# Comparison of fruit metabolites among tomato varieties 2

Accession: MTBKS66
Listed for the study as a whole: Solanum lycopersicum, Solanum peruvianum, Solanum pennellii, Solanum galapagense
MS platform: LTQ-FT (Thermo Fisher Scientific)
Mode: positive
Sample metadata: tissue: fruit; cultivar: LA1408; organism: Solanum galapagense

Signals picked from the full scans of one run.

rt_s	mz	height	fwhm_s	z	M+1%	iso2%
10	235.181	2.7e5	6	1	13	-
14	610.291	3.1e5	9	-	-	-
14	311.996	1.3e5	4	-	-	-
23	308.001	6.8e5	27	1	12	91
26	235.181	2.7e5	7	1	16	-
27	311.996	2.1e5	9	-	-	-
29	310.000	3.4e5	8	-	-	-
32	308.002	4.4e5	10	-	-	-
35	609.287	9.0e5	6	-	-	-
35	310.000	4.0e5	6	-	-	-
35	235.182	2.0e5	7	-	-	-
35	311.997	1.3e5	9	-	-	-
39	309.999	3.5e5	7	-	-	-
42	235.181	2.8e5	13	-	-	-
56	308.001	5.9e5	43	1	12	-
56	235.181	3.0e5	39	-	-	-
56	311.996	1.8e5	5	-	-	-
89	235.181	3.0e5	33	1	13	-
90	308.002	4.3e5	6	-	-	-
92	310.000	3.5e5	8	-	-	-
92	610.291	2.8e5	8	-	-	-
92	311.997	1.2e5	6	1	15	-
106	308.001	4.9e5	16	-	-	-
107	609.286	8.9e5	11	1	37	-
107	810.427	6.0e5	13	2	91	-
107	310.000	4.0e5	10	1	13	-
115	308.002	4.7e5	8	-	-	-
125	308.001	7.4e5	5	1	10	-
125	235.181	3.6e5	13	-	-	-
125	311.996	2.2e5	66	-	-	-
125	810.899	1.1e5	56	1	15	-
140	308.002	4.6e5	7	-	-	-
145	235.181	2.5e5	30	-	-	-
172	311.996	1.3e5	8	-	-	-
175	609.288	7.8e5	10	-	-	-
175	308.003	3.5e5	7	-	-	-
175	235.182	1.8e5	7	1	20	-
179	308.001	4.8e5	81	1	11	74
179	235.181	2.5e5	8	1	14	-
182	235.181	2.6e5	29	1	13	-
187	311.996	1.1e5	9	-	-	-
192	235.181	2.7e5	10	-	-	-
197	235.181	2.3e5	10	-	-	-
211	235.181	2.5e5	13	-	-	-
214	610.291	2.8e5	9	-	-	-
216	309.997	4.4e5	7	1	12	25
219	308.002	4.0e5	10	1	14	-
228	311.996	1.1e5	7	-	-	-
233	308.001	5.1e5	17	-	-	-
233	309.998	4.6e5	30	-	-	-
238	235.181	2.2e5	8	1	16	-
241	309.998	4.2e5	15	-	-	-
251	235.181	2.7e5	45	-	-	-
258	308.001	6.6e5	7	1	9	93
260	235.181	3.5e5	27	-	-	-
265	310.000	3.7e5	7	-	-	-
265	610.291	3.0e5	10	-	-	-
265	311.997	1.2e5	7	1	12	-
270	308.001	4.7e5	30	-	-	-
293	308.001	4.8e5	26	-	-	-
293	235.181	2.6e5	25	-	-	-
300	609.287	8.1e5	9	1	35	-
300	310.000	3.2e5	10	-	-	-
304	311.996	1.2e5	7	-	-	-
305	235.181	2.5e5	9	-	-	-
325	308.001	7.3e5	22	-	-	-
328	609.288	8.3e5	7	-	-	-
328	310.000	3.6e5	7	1	20	57
328	811.431	2.6e5	16	2	70	-
328	235.182	1.9e5	7	1	23	-
332	235.181	3.0e5	41	1	2	-
339	309.998	4.1e5	33	-	-	-
341	308.001	5.3e5	40	-	-	-
343	609.288	8.6e5	11	1	37	-
343	810.426	6.1e5	18	-	-	-
343	310.000	3.8e5	9	-	-	-
343	235.182	1.9e5	11	-	-	-
343	311.996	1.3e5	13	-	-	-
363	235.181	2.2e5	13	-	-	-
368	610.302	4.6e5	11	-	-	-
372	325.117	5.4e5	5	1	4	23
372	325.120	1.3e5	12	1	15	93
376	325.112	1.0e7	12	1	9	1
376	505.177	2.5e5	14	1	18	-
377	649.219	7.3e5	14	1	27	6
377	487.166	5.1e5	14	1	16	-
377	204.087	2.3e5	10	1	7	-
379	667.231	1.3e5	14	1	25	-
379	343.124	1.1e5	18	-	-	-
382	204.087	1.9e5	11	1	8	-
386	376.038	2.1e5	26	-	-	-
386	235.180	1.5e5	26	-	-	-
387	381.079	2.3e5	24	1	10	-
387	723.194	1.5e5	21	1	19	-
390	269.086	2.1e5	11	-	-	-
390	157.097	1.6e5	6	-	-	-
392	458.186	6.2e5	8	1	18	-
392	286.092	3.9e5	8	1	10	-
392	685.238	2.3e5	11	1	33	-
392	1027.352	1.5e5	10	1	36	-
392	800.301	1.2e5	8	-	-	-
393	235.181	1.4e5	10	1	14	-
395	504.191	1.3e5	8	-	-	-
397	522.147	1.3e5	6	-	-	-
400	138.055	3.0e5	6	-	-	-
400	335.063	2.1e5	6	-	-	-
400	677.178	1.2e5	8	-	-	-
401	593.191	4.9e5	8	1	27	-
401	376.038	1.6e5	10	-	-	-
403	295.102	1.5e5	5	-	-	-
405	667.229	1.1e5	9	-	-	-
407	685.239	2.4e5	9	1	23	-
407	543.132	2.3e5	9	1	16	-
407	343.123	1.6e5	9	-	-	-
407	522.203	1.3e5	6	1	14	-
408	235.180	1.9e5	25	1	17	-
410	295.102	1.9e5	12	1	13	-
410	571.234	1.5e5	7	-	-	-
410	810.415	1.3e5	16	2	85	-
412	255.097	2.1e5	7	-	-	-
415	244.093	1.1e6	5	-	-	-
415	378.036	1.6e5	15	-	-	-
415	323.097	1.4e5	5	-	-	-
415	434.166	1.2e5	6	-	-	-
417	308.091	2.3e6	6	1	10	-
417	613.160	2.0e5	5	-	-	-
417	664.116	1.6e5	6	-	-	-
417	305.087	1.6e5	6	-	-	-
417	468.128	1.4e5	5	-	-	-
418	630.181	4.8e5	6	-	-	-
418	440.176	2.3e5	6	-	-	-
418	268.104	1.6e5	5	-	-	-
418	159.113	1.1e5	5	-	-	-
430	235.180	1.7e5	10	-	-	-
440	235.180	1.8e5	21	-	-	-
459	235.180	1.7e5	21	-	-	-
459	230.990	1.6e5	22	-	-	-
468	423.017	1.0e5	29	1	13	-
475	234.061	1.5e5	16	1	8	-
475	230.990	1.5e5	30	-	-	-
484	234.061	1.5e5	14	1	8	-
489	235.180	1.6e5	21	-	-	-
491	234.061	1.3e5	10	-	-	-
496	234.061	1.2e5	7	-	-	-
501	230.990	1.1e5	56	-	-	-
508	235.180	1.8e5	19	-	-	-
538	235.180	1.9e5	43	-	-	-
568	235.181	1.9e5	7	1	17	-
572	235.180	1.9e5	38	1	16	-
594	810.413	1.9e5	101	2	87	-
597	235.180	1.9e5	24	1	16	-
600	308.091	2.3e6	5	1	10	-
600	500.118	2.4e5	7	-	-	-
606	193.034	1.7e5	8	1	6	-
608	234.061	4.0e5	10	-	-	-
608	385.061	1.3e5	12	1	11	-
612	234.061	2.9e5	8	-	-	-
612	193.034	1.7e5	8	1	6	-
624	235.180	1.8e5	17	1	16	-
662	235.180	2.0e5	47	-	-	-
666	235.181	1.9e5	6	-	-	-
668	307.083	7.8e5	14	2	21	-
668	613.158	1.7e5	12	1	23	8
678	307.083	1.5e5	8	-	-	-
684	235.180	1.9e5	17	-	-	-
699	235.180	1.9e5	24	1	15	-
701	245.077	1.7e5	5	1	13	-
702	286.103	3.2e5	9	1	9	-
713	173.128	1.4e5	12	-	-	-
723	235.180	1.8e5	21	-	-	-
723	369.129	1.1e5	6	-	-	-
724	284.099	1.7e5	15	-	-	-
724	188.055	1.7e5	9	-	-	-
729	268.104	1.6e6	5	1	11	-
731	268.104	1.6e6	5	1	11	-
731	173.128	1.6e5	8	1	16	-
734	173.128	3.1e5	6	1	8	-
744	235.180	1.9e5	18	-	-	-
744	439.144	1.1e5	5	-	-	-
747	284.098	3.9e6	6	1	1	1
747	567.190	4.7e5	6	-	-	-
747	285.102	3.6e5	6	1	7	-
747	376.039	2.8e5	8	-	-	-
755	464.158	1.1e5	6	-	-	-
763	609.280	3.9e5	453	-	-	-
763	235.180	2.3e5	14	-	-	-
770	277.092	1.3e5	6	-	-	-
776	277.092	6.3e5	8	1	10	-
781	235.180	2.2e5	16	1	14	-
781	277.093	1.3e5	10	-	-	-
786	285.083	2.3e5	7	1	9	-
790	666.217	1.0e5	26	1	28	-
797	235.180	2.3e5	15	-	-	-
801	235.180	2.4e5	23	1	14	-
803	370.153	2.3e5	8	1	13	-
803	417.142	1.7e5	6	1	11	-
806	235.181	2.2e5	10	1	15	-
811	177.102	2.4e5	10	1	10	-
813	218.129	2.3e5	10	1	11	-
814	218.129	2.3e5	8	1	11	-
